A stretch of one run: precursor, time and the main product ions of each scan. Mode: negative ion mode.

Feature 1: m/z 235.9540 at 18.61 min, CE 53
61.9883; 100
91.9901; 19
180.8156; 9
71.0168; 8
183.1551; 8

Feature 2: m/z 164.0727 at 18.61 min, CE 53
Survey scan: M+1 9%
149.3523; 100
91.9921; 99
83.6837; 76
69.3882; 75
66.5318; 71
59.0987; 71
71.4167; 70
56.1069; 64

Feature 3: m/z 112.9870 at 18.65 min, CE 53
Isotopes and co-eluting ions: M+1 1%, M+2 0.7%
68.9958; 100
112.9871; 3

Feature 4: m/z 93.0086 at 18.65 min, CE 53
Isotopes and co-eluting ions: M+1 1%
77.5703; 100
87.3068; 97
77.9928; 88
53.0433; 88
60.4494; 86
62.7733; 85
59.0913; 82
51.5536; 75

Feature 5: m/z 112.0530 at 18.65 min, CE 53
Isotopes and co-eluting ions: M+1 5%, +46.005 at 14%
112.0531; 100
58.5249; 7
86.6972; 7
101.6037; 7
60.1961; 6
61.9569; 6
60.6484; 6

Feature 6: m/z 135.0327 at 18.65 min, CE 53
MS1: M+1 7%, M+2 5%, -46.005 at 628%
92.0262; 100
135.0327; 66
65.0145; 42
89.0252; 27
66.0097; 26

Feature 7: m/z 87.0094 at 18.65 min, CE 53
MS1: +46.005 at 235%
71.3667; 100
71.4958; 97
87.0096; 93
83.0473; 89
56.2032; 86

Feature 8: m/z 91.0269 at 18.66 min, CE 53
71.4869; 100
76.4276; 89
52.9227; 65

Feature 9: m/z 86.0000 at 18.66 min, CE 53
86.0002; 100
78.5935; 33
68.9025; 32
74.5939; 27

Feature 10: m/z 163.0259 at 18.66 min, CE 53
61.9885; 100
91.9912; 73
136.7549; 43
141.2726; 42
54.4160; 41
63.5714; 38
50.8563; 33

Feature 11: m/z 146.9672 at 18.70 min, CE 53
61.9884; 100

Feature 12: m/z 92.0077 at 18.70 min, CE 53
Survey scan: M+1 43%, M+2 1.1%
60.6727; 100
54.7073; 92
62.0797; 89
50.3238; 81

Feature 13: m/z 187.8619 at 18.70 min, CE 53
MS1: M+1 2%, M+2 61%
61.9884; 100
141.8692; 61
159.8799; 43
187.8620; 7
131.8941; 3
178.9945; 3

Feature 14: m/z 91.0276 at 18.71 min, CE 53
66.2901; 100
66.8985; 92
54.0994; 92
50.6816; 86
66.4547; 85

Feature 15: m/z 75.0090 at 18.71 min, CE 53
75.0092; 100
64.4350; 12
52.3060; 12
50.3105; 12
61.9235; 12

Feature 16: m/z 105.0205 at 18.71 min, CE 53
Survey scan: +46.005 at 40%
59.0138; 100
69.7407; 12

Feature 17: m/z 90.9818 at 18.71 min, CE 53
73.1020; 100
75.2769; 90
65.5734; 81
82.6446; 74
70.5368; 71
51.0908; 66
54.0425; 64

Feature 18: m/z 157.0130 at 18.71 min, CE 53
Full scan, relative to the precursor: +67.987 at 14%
89.0253; 100
123.3640; 50
96.9837; 49
99.7268; 49
60.1974; 43
51.2293; 42

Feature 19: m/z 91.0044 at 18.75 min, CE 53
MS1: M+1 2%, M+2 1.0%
73.4955; 100
84.8857; 89
53.9119; 81

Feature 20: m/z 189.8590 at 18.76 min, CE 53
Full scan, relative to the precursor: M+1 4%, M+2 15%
61.9883; 100
143.8664; 52
161.8772; 34
91.9926; 8
76.9198; 5
64.0267; 4
68.0779; 4
91.9873; 4

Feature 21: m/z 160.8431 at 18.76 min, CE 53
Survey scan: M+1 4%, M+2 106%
160.8434; 100
120.1251; 10
50.2642; 10

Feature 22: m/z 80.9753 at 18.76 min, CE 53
60.8933; 100
57.5956; 88
51.4499; 81

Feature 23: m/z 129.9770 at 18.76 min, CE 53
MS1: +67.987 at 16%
61.9884; 100
91.9910; 5
77.9854; 4
62.9703; 3

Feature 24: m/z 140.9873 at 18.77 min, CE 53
63.4295; 100
137.6741; 90
86.4718; 89
92.0072; 89
51.4138; 78

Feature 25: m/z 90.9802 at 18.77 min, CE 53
67.7741; 100
53.8826; 87
61.8655; 82

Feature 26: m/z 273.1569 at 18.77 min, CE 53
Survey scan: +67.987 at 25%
91.9907; 100
68.9958; 85
255.8152; 45
64.9246; 39

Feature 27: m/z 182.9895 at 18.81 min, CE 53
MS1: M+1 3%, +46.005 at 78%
68.9959; 100
112.9872; 24

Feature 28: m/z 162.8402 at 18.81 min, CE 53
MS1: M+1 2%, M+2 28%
162.8412; 100
61.9885; 25
91.9895; 19
136.1500; 14
148.1967; 14

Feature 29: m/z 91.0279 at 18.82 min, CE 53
67.5324; 100
66.2987; 97
81.5190; 92

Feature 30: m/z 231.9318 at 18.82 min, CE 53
61.9885; 100
99.9272; 95
143.9265; 37
221.2296; 34
69.9855; 31

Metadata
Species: Mus musculus
Mass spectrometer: Thermo Q Exactive Orbitrap
Preparation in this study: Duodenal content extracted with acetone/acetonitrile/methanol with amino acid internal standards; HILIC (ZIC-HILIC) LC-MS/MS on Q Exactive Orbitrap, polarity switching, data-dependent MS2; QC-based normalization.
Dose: 3 µg per mouse
Time: 4 h after injection
Treatment: intracerebroventricular leptin
Material: duodenum intestinal content
Sample: treatment group: Leptin
Study: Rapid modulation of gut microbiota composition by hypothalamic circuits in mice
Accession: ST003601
